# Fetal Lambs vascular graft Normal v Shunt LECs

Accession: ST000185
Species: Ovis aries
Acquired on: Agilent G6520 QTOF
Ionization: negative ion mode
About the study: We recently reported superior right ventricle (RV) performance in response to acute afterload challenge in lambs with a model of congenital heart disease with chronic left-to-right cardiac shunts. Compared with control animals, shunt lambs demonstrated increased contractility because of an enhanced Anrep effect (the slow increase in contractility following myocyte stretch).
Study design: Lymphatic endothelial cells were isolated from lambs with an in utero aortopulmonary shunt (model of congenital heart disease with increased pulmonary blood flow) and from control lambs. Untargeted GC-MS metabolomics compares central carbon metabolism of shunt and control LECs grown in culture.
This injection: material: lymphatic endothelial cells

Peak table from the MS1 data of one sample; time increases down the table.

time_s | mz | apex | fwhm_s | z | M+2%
968 | 278.941 | 1.0e3 | 5 | - | -
969 | 489.040 | 1.7e3 | 7 | - | -
969 | 410.849 | 1.2e3 | 19 | - | -
969 | 371.014 | 9.2e2 | 7 | - | -
969 | 424.969 | 8.6e2 | 5 | - | -
969 | 434.873 | 8.5e2 | 13 | - | -
969 | 305.218 | 8.0e2 | 13 | - | -
970 | 528.051 | 1.6e3 | 11 | - | -
970 | 115.076 | 1.2e3 | 17 | - | -
970 | 422.844 | 1.0e3 | 10 | - | -
970 | 149.004 | 1.0e3 | 7 | - | -
970 | 328.958 | 9.9e2 | 8 | - | -
971 | 365.004 | 1.3e3 | 4 | - | -
971 | 547.050 | 1.0e3 | 7 | - | -
972 | 255.089 | 1.6e3 | 9 | - | -
972 | 553.072 | 1.0e3 | 11 | - | -
972 | 225.006 | 8.8e2 | 9 | - | -
972 | 262.927 | 8.6e2 | 6 | - | -
973 | 698.121 | 1.6e3 | 13 | 1 | -
973 | 243.967 | 8.7e2 | 99 | - | -
973 | 158.924 | 8.1e2 | 13 | - | -
974 | 193.987 | 1.2e3 | 10 | - | -
974 | 160.961 | 1.1e3 | 16 | - | -
974 | 276.947 | 1.1e3 | 10 | - | -
974 | 782.128 | 8.6e2 | 15 | 1 | -
974 | 422.975 | 8.0e2 | 10 | - | -
975 | 365.010 | 1.4e3 | 8 | - | -
975 | 256.896 | 9.3e2 | 11 | - | -
976 | 378.970 | 1.2e3 | 12 | - | -
976 | 300.989 | 1.2e3 | 20 | - | -
976 | 408.983 | 1.1e3 | 5 | - | -
976 | 904.097 | 9.8e2 | 8 | - | -
977 | 455.097 | 1.3e3 | 12 | 1 | -
977 | 134.915 | 8.8e2 | 9 | - | -
978 | 198.999 | 1.4e3 | 13 | - | -
978 | 203.014 | 1.2e3 | 7 | - | -
978 | 436.865 | 1.2e3 | 10 | - | -
978 | 330.892 | 1.1e3 | 8 | - | -
978 | 367.007 | 9.7e2 | 8 | - | -
978 | 267.042 | 9.4e2 | 4 | - | -
979 | 227.203 | 1.0e3 | 31 | - | -
979 | 176.927 | 8.5e2 | 6 | - | -
980 | 408.860 | 1.2e3 | 33 | - | -
980 | 170.833 | 1.1e3 | 99 | - | -
980 | 192.883 | 1.1e3 | 55 | - | -
980 | 434.868 | 1.0e3 | 31 | - | -
980 | 222.024 | 8.0e2 | 5 | - | -
981 | 343.018 | 9.3e2 | 7 | - | -
981 | 216.921 | 9.2e2 | 19 | - | -
981 | 473.269 | 8.1e2 | 12 | - | -
981 | 209.004 | 8.0e2 | 7 | - | -
982 | 198.956 | 1.5e3 | 7 | - | -
982 | 258.920 | 1.4e3 | 5 | - | -
982 | 287.953 | 1.3e3 | 7 | - | -
983 | 161.006 | 8.8e2 | 8 | - | -
983 | 223.020 | 8.5e2 | 19 | - | -
985 | 236.003 | 9.1e2 | 39 | - | -
985 | 291.199 | 8.1e2 | 34 | - | -
986 | 232.923 | 1.4e3 | 7 | - | -
987 | 292.891 | 1.0e3 | 11 | - | -
987 | 133.010 | 8.6e2 | 7 | - | -
988 | 176.044 | 1.1e3 | 98 | - | -
988 | 256.896 | 9.5e2 | 15 | - | -
991 | 265.148 | 9.0e2 | 14 | - | -
992 | 199.170 | 1.1e3 | 90 | - | -
993 | 424.032 | 1.6e3 | 11 | - | -
993 | 252.903 | 1.1e3 | 13 | - | -
994 | 134.046 | 1.1e3 | 12 | - | -
994 | 209.005 | 9.3e2 | 13 | - | -
995 | 325.185 | 9.4e2 | 35 | - | -
995 | 278.941 | 8.0e2 | 8 | - | -
996 | 1031.979 | 1.5e3 | 217 | - | -
996 | 512.080 | 1.2e3 | 11 | 1 | -
996 | 384.006 | 9.9e2 | 12 | - | -
996 | 361.072 | 9.0e2 | 9 | - | -
996 | 276.945 | 8.8e2 | 26 | - | -
996 | 715.101 | 8.4e2 | 8 | - | -
997 | 534.063 | 1.0e3 | 11 | - | -
997 | 174.960 | 8.3e2 | 9 | - | -
998 | 438.856 | 1.1e3 | 44 | - | -
998 | 143.013 | 9.3e2 | 17 | - | -
999 | 412.835 | 9.8e2 | 34 | - | -
999 | 156.947 | 8.2e2 | 17 | - | -
1001 | 196.878 | 1.0e3 | 14 | - | -
1004 | 414.818 | 1.0e3 | 13 | - | -
1005 | 424.837 | 1.1e3 | 81 | - | -
1005 | 390.249 | 8.0e2 | 18 | - | -
1006 | 706.993 | 1.6e3 | 95 | - | -
1008 | 227.204 | 8.3e2 | 6 | - | -
1009 | 265.038 | 1.2e3 | 12 | - | -
1009 | 311.167 | 8.5e2 | 9 | - | -
1010 | 252.905 | 1.1e3 | 9 | - | -
1010 | 186.996 | 9.3e2 | 18 | - | -
1010 | 325.183 | 9.2e2 | 25 | - | -
1013 | 300.990 | 1.1e3 | 49 | - | -
1014 | 311.171 | 8.0e2 | 14 | - | -
1015 | 194.882 | 1.4e3 | 14 | - | -
1015 | 222.027 | 8.9e2 | 23 | - | -
1017 | 233.043 | 8.1e2 | 22 | - | -
1018 | 252.902 | 1.2e3 | 12 | - | -
1018 | 422.846 | 1.2e3 | 20 | - | -
1018 | 412.827 | 1.1e3 | 8 | - | -
1018 | 265.147 | 9.2e2 | 11 | - | -
1019 | 408.853 | 9.2e2 | 11 | - | -
1020 | 254.900 | 1.3e3 | 34 | - | -
1020 | 194.987 | 8.1e2 | 8 | - | -
1022 | 121.128 | 1.2e3 | 69 | - | -
1022 | 196.880 | 8.5e2 | 20 | - | -
1023 | 256.236 | 1.3e3 | 85 | - | -
1023 | 265.040 | 1.0e3 | 38 | - | -
1023 | 278.943 | 9.0e2 | 52 | - | -
1023 | 406.863 | 8.3e2 | 34 | - | -
1025 | 256.898 | 1.1e3 | 27 | - | -
1025 | 167.023 | 9.0e2 | 7 | - | -
1026 | 352.850 | 1.0e3 | 11 | - | -
1028 | 194.936 | 1.4e3 | 40 | - | -
1028 | 408.858 | 1.2e3 | 108 | - | -
1028 | 252.907 | 9.5e2 | 9 | - | -
1028 | 158.918 | 9.0e2 | 15 | - | -
1028 | 222.024 | 8.0e2 | 15 | - | -
1029 | 282.251 | 1.4e3 | 102 | - | -
1029 | 276.946 | 1.0e3 | 39 | - | -
1032 | 581.369 | 9.6e2 | 144 | - | -
1033 | 780.023 | 1.3e3 | 19 | - | -
1033 | 235.181 | 8.5e2 | 27 | - | -
1033 | 165.135 | 8.5e2 | 67 | - | -
1034 | 171.138 | 1.6e3 | 48 | - | -
1034 | 396.217 | 1.1e3 | 45 | - | -
1034 | 256.898 | 1.0e3 | 18 | - | -
1037 | 422.848 | 9.8e2 | 10 | - | -
1038 | 192.884 | 1.4e3 | 14 | - | -
1038 | 168.834 | 8.3e2 | 28 | - | -
1039 | 438.851 | 1.0e3 | 7 | - | -
1040 | 350.847 | 9.2e2 | 17 | - | -
1042 | 173.957 | 1.4e3 | 68 | - | -
1042 | 172.829 | 8.4e2 | 21 | - | -
1043 | 156.950 | 1.0e3 | 7 | - | -
1043 | 176.895 | 8.8e2 | 13 | - | -
1044 | 422.842 | 9.3e2 | 11 | - | -
1045 | 272.883 | 1.6e3 | 15 | - | -
1047 | 199.167 | 1.0e3 | 7 | - | -
1049 | 155.946 | 1.1e3 | 20 | - | -
1049 | 265.150 | 9.8e2 | 9 | - | -
1049 | 350.854 | 8.5e2 | 6 | - | -
1050 | 300.988 | 9.3e2 | 9 | - | -
1051 | 595.981 | 9.2e2 | 14 | 1 | -
1052 | 436.860 | 1.2e3 | 66 | - | -
1052 | 725.105 | 1.1e3 | 9 | 1 | -
1052 | 196.884 | 1.0e3 | 8 | - | -
1052 | 426.834 | 9.5e2 | 77 | - | -
1053 | 406.012 | 9.2e2 | 8 | - | -
1053 | 440.858 | 8.5e2 | 12 | - | -
1054 | 400.004 | 1.0e3 | 13 | - | -
1055 | 250.022 | 8.2e2 | 11 | - | -
1056 | 227.203 | 1.0e3 | 27 | - | -
1057 | 300.991 | 1.0e3 | 39 | - | -
1058 | 410.850 | 1.2e3 | 77 | - | -
1059 | 265.147 | 1.1e3 | 35 | - | -
1060 | 434.872 | 8.1e2 | 32 | - | -
1061 | 115.076 | 9.9e2 | 97 | - | -
1061 | 325.186 | 9.1e2 | 32 | - | -
1063 | 254.901 | 1.4e3 | 34 | - | -
1063 | 284.267 | 8.4e2 | 81 | - | -
1064 | 807.989 | 1.3e3 | 84 | - | -
1064 | 424.841 | 9.6e2 | 11 | - | -
1064 | 396.217 | 8.7e2 | 31 | - | -
1066 | 201.026 | 1.3e3 | 33 | - | -
1066 | 156.947 | 8.7e2 | 11 | - | -
1066 | 280.234 | 8.1e2 | 40 | - | -
1067 | 156.950 | 8.8e2 | 20 | - | -
1068 | 134.875 | 9.9e2 | 48 | - | -
1068 | 311.169 | 8.2e2 | 39 | - | -
1070 | 305.214 | 9.1e2 | 7 | - | -
1070 | 1031.013 | 8.5e2 | 86 | - | -
1071 | 176.045 | 1.1e3 | 53 | - | -
1072 | 420.850 | 8.7e2 | 13 | - | -
1073 | 194.936 | 1.5e3 | 11 | - | -
1073 | 158.919 | 8.8e2 | 46 | - | -
1073 | 1176.234 | 8.3e2 | 354 | - | -
1075 | 276.945 | 1.0e3 | 30 | - | -
1075 | 436.857 | 9.6e2 | 12 | 1 | -
1075 | 311.165 | 9.3e2 | 17 | - | -
1076 | 407.278 | 1.1e3 | 115 | - | -
1077 | 282.249 | 1.4e3 | 22 | - | -
1077 | 252.904 | 1.1e3 | 8 | - | -
1079 | 412.833 | 1.2e3 | 20 | - | -
1079 | 325.184 | 9.2e2 | 61 | - | -
1080 | 201.023 | 1.2e3 | 19 | - | -
1080 | 233.043 | 1.1e3 | 16 | - | -
1081 | 133.010 | 8.3e2 | 9 | - | -
1082 | 291.199 | 8.9e2 | 36 | - | -
1083 | 265.149 | 1.3e3 | 12 | - | -
1083 | 310.901 | 1.2e3 | 30 | - | -
1083 | 191.010 | 8.7e2 | 10 | - | -
1084 | 252.902 | 1.2e3 | 7 | - | -
1084 | 177.036 | 1.0e3 | 25 | - | -
1084 | 272.881 | 9.6e2 | 6 | - | -
1085 | 223.022 | 9.8e2 | 25 | - | -
1085 | 265.036 | 8.4e2 | 23 | - | -
1085 | 456.826 | 8.2e2 | 9 | - | -
